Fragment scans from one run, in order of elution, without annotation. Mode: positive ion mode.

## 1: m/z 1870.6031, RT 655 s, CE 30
81.0700 6
83.0855 5
95.0855 7
304.1972 8
651.5355 4
655.5671 3
677.5488 10
678.5495 7
933.7881 78
934.7906 80
959.8039 87
960.8066 100

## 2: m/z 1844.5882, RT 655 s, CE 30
304.1923 11
304.2348 5
677.5446 3
713.9684 4
907.7727 16
908.7720 13
933.7889 100
934.7924 94
943.1161 3
959.8079 22
960.8044 27

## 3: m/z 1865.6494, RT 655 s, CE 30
81.0700 25
93.0698 28
95.0853 27
97.1017 18
109.1012 21
121.1011 21
152.0745 15
193.2194 14
304.2200 100
354.9598 18
603.5307 20
627.5385 17
629.5505 24
655.5637 66
714.0283 18
942.8746 16
1556.8553 14

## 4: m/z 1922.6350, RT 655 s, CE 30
70.6212 8
70.8798 7
72.2927 7
78.6796 7
105.0412 7
122.9381 8
154.1703 7
203.8924 7
278.3502 8
304.2245 32
306.8493 8
442.8047 9
710.8152 10
959.7984 92
960.8076 85
985.8181 98
986.8217 100

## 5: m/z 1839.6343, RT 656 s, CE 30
71.7725 15
74.5264 15
78.7537 16
79.0538 16
88.8882 16
92.5783 17
95.0850 19
109.1017 19
121.1012 20
138.7581 17
138.9732 19
144.6251 16
163.9300 17
177.8285 16
215.6921 17
270.8514 16
274.9185 14
304.2137 100
312.3093 19
406.9221 18
577.5228 19
614.7479 21
627.5312 20
629.5557 23
655.5691 26
1421.7325 19

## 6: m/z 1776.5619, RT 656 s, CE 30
76.2255 6
81.1358 7
90.2330 8
116.7295 6
133.7039 7
143.5776 7
147.3603 7
178.4645 6
238.8949 6
249.4625 7
298.5831 8
302.8375 7
304.2073 36
318.8677 8
501.8900 8
513.4274 7
551.8976 7
710.9111 11
735.4986 7
839.7321 14
840.7469 14
865.7512 28
866.7603 34
933.7841 54
934.7907 65
959.8025 92
960.8067 100
1761.8800 8

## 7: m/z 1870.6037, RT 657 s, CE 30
81.0699 4
95.0855 3
304.2155 12
369.5424 3
606.5466 3
627.5366 5
649.5074 4
675.5408 3
677.5444 8
710.8436 3
933.7880 86
934.7897 77
959.8051 96
960.8070 100
985.8149 4
986.8192 10

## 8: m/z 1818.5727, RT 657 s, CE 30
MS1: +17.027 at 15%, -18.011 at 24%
70.0941 6
81.0696 8
92.9811 6
144.9899 8
148.2477 6
196.5585 6
304.2095 36
365.7512 8
623.0449 6
660.3297 7
907.7651 58
908.7776 49
933.7947 98
934.7892 100
959.7935 11
960.7942 14

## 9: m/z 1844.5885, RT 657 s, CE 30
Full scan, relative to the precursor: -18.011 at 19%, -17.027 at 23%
95.0853 4
103.7500 4
103.8613 3
304.2064 19
627.5335 5
628.5314 3
649.5134 3
677.5458 4
907.7736 31
908.7717 29
933.7874 100
934.7903 95
959.8028 55
960.8058 55

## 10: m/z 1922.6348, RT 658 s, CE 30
116.4325 8
146.7419 9
191.1534 9
242.2126 9
269.9668 9
304.2121 68
331.7349 8
420.6559 8
782.5140 8
879.4391 9
959.7999 92
960.8116 80
985.8223 97
986.8292 100
1012.8301 11
1381.6973 10
1734.2917 10

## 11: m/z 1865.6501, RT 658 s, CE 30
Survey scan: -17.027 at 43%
88.2978 46
113.5770 44
165.2140 44
268.3155 53
304.1895 74
304.2246 92
574.0441 53
605.5452 100
655.5676 100
656.5731 59
1026.1061 51

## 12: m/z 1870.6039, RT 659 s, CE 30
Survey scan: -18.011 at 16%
72.3430 4
79.0546 4
81.0699 8
95.0852 6
95.9339 4
105.6195 4
133.3943 4
183.7262 3
226.5784 4
304.2149 26
411.2751 4
524.6834 4
605.5432 5
627.5261 4
650.5103 6
713.8972 6
908.7775 4
933.7872 78
934.7912 75
959.8030 100
960.8056 77
985.8114 9
986.8198 18
1186.3167 5
1853.2983 5

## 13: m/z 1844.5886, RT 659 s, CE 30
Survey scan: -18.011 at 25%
81.0699 4
114.8727 3
241.6753 3
304.1914 11
304.2328 6
649.5131 5
713.9371 4
907.7768 31
908.7733 22
933.7893 100
934.7908 99
959.8042 51
960.8055 40

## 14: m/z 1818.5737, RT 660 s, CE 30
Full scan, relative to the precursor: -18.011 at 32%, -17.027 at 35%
79.6135 4
81.0700 5
92.7987 5
95.0857 5
109.1006 7
166.7086 5
179.6584 4
221.5107 6
240.7149 6
304.2057 21
316.3410 5
710.8579 7
907.7707 62
908.7784 72
933.7881 100
934.7938 98
959.7963 6
1101.9055 6
1411.4896 7

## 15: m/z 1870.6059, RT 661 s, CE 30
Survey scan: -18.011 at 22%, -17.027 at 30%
72.6610 6
76.3142 6
102.5626 7
116.1761 6
225.7344 7
257.6735 6
273.0431 7
304.1980 32
304.2364 13
453.7080 8
658.9955 7
677.5433 9
710.8058 9
907.7698 8
933.7906 83
934.7844 64
959.8060 95
960.8027 100
985.8138 26
986.8193 29

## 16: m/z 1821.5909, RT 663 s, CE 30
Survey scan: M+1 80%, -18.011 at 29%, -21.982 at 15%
81.0699 12
82.3086 8
98.4572 9
129.1097 9
209.9260 8
270.9099 9
304.1897 29
304.2306 20
481.1561 8
508.6160 8
713.8360 14
771.6472 8
883.7774 11
884.7773 10
909.7809 45
910.7760 46
933.7873 93
934.7905 100
959.7935 50
960.8116 76
1239.5037 10

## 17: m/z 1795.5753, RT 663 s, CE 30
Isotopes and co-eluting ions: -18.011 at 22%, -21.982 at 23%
83.4787 3
91.7288 3
97.4183 3
103.8613 4
116.5753 3
133.0999 3
139.7209 4
209.0215 4
304.2287 7
346.9680 4
419.3315 4
524.4494 3
649.5168 8
650.5158 4
710.8790 6
883.7719 26
884.7699 22
933.7870 96
934.7905 100
959.7945 15
960.8021 8
1003.5488 4
1776.2356 4

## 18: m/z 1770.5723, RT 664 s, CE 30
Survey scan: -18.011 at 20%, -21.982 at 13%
81.0699 10
83.0854 5
95.0857 14
97.1009 3
101.1950 3
109.1013 3
304.1900 10
304.2328 7
577.5176 4
599.4951 4
605.5469 9
627.5303 9
653.5436 4
713.8218 3
883.7711 60
884.7754 59
909.7871 95
910.7912 100
935.7939 13
936.8102 18

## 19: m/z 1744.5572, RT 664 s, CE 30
71.0857 6
81.0697 3
83.0856 3
95.0854 9
109.1008 3
304.2209 7
579.5349 4
605.5533 3
627.5301 7
857.7538 11
858.7653 13
883.7722 100
884.7744 94
909.7877 35
910.7889 36

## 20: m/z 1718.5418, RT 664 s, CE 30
71.0859 6
95.0861 11
155.6523 3
165.0327 3
304.1876 8
304.2301 12
551.5089 5
573.4879 4
579.5366 5
601.5200 7
602.5160 4
627.5279 4
713.7397 4
802.7791 3
857.7547 52
858.7640 59
883.5963 5
883.7735 100
884.7762 94
1695.4286 4

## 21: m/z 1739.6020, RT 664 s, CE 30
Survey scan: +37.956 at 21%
71.0856 26
81.0701 36
83.0855 21
85.1012 24
95.0857 52
97.1013 19
109.1013 28
111.1171 6
121.1016 5
123.1168 15
135.1170 7
137.1320 5
239.2357 6
304.2002 23
463.2047 5
551.5032 26
552.5066 5
577.4199 5
577.5189 90
578.5228 31
579.5351 91
580.5391 46
603.5274 6
605.5505 100
606.5521 58
631.5667 7
689.9027 5
713.8908 6

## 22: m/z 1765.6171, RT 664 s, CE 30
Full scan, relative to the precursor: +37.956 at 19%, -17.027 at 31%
71.0857 16
81.0698 22
83.0856 16
85.1012 10
95.0853 26
97.1013 16
109.1010 19
111.1172 3
121.1010 9
123.1166 8
135.1175 8
137.1321 3
239.2370 4
265.2524 4
304.2039 16
551.5028 4
577.5198 57
578.5196 29
579.5355 37
580.5383 19
603.5347 25
604.5346 16
605.5501 100
606.5533 53
631.5676 25
632.5673 14
713.8905 5

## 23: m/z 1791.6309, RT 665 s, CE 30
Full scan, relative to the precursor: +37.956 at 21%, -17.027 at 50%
71.0854 26
81.0701 50
83.0854 39
85.1010 9
93.0698 9
95.0856 74
97.1008 42
109.1011 34
121.1008 36
123.1167 11
135.1168 23
149.1327 9
265.2530 11
304.2156 26
382.6411 6
467.8701 6
469.5055 6
577.5173 52
578.5212 32
579.5241 21
603.5363 73
604.5386 28
605.5486 100
606.5524 63
631.5641 76
632.5707 48
687.1097 6
710.9319 9

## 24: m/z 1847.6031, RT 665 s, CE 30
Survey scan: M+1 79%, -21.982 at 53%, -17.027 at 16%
72.9780 12
74.2771 13
81.0365 12
86.8966 13
87.3633 16
92.2520 12
101.2027 12
102.2694 12
113.8398 13
161.9712 13
304.2231 64
434.0989 13
713.7759 18
933.7783 50
934.7817 28
935.7954 21
936.7910 20
959.8025 91
960.8138 100
985.8134 60
986.8172 75
1011.8226 23
1012.8234 30
1316.7151 17
1462.6130 14
1799.7709 14

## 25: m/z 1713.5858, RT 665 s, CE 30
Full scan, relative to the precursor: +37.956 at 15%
71.0857 22
81.0700 26
83.0855 24
83.7839 5
85.1013 21
95.0858 35
97.1013 8
109.1013 7
136.1028 4
203.8033 5
239.2372 8
267.2662 5
276.0764 4
304.2177 32
399.8413 5
437.1722 4
466.1719 5
551.5031 35
552.5082 16
577.5180 39
578.5215 19
579.5356 100
580.5387 48
605.5496 50
606.5497 20
713.9684 6
881.9282 4
1338.4934 6

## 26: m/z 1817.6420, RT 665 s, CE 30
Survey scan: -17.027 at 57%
71.0855 11
72.3356 6
81.0697 27
83.0856 14
85.1012 7
91.0547 7
95.0856 27
97.1010 13
98.5396 7
109.1011 15
111.1170 8
135.1165 7
191.5573 6
212.2374 6
265.2524 11
304.2282 34
507.7823 6
534.7730 6
577.5199 23
603.5376 79
605.5516 82
606.5585 7
607.5616 11
631.5640 100
713.8081 8
713.9398 9
781.4836 7

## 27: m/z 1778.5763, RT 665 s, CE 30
78.1535 8
84.2308 7
100.0733 8
116.9927 8
175.0424 8
231.3276 8
304.2147 36
480.4761 8
883.7710 29
884.7836 9
891.7733 41
892.7695 33
917.7901 100
918.7907 90

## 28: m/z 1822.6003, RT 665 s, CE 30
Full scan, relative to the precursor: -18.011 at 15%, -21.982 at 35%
81.0698 5
83.0856 5
95.0854 9
109.1007 5
304.2080 14
605.5540 4
625.5162 5
627.5289 4
631.5603 4
653.5374 4
654.5600 3
909.7873 73
910.7913 70
934.7744 10
935.8043 100
936.8060 93
961.8081 10
962.8189 6

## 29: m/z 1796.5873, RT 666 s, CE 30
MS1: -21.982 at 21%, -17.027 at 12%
81.0699 6
83.0854 4
95.0858 6
97.1015 3
101.0830 3
101.1945 3
109.1013 4
121.1013 4
135.1171 3
304.1980 3
603.5356 3
605.5472 7
606.5540 3
625.5169 5
626.5176 4
627.5339 7
628.5354 3
653.5480 4
883.7720 18
884.7727 20
909.7874 100
910.7906 95
935.8030 42
936.8065 41

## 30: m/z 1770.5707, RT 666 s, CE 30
81.0700 3
95.0855 5
101.0832 4
101.1946 3
577.5195 4
599.5038 4
605.5500 7
606.5580 3
625.5154 3
627.5339 8
628.5344 4
883.7725 70
884.7753 65
909.7876 98
910.7910 100
935.8008 6
936.8007 7

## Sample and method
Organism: Homo sapiens
Acquired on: Thermo Q Exactive HF hybrid Orbitrap
Study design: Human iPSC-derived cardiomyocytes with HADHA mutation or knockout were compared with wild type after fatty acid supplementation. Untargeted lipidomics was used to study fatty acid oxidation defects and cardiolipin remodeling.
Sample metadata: treatment: fatty acid supplementation; method: reversed phase C18, positive mode; material: iPSC-derived cardiomyocytes; mass range: highmz; time: 12 days; genotype: HADHA mutant
Project: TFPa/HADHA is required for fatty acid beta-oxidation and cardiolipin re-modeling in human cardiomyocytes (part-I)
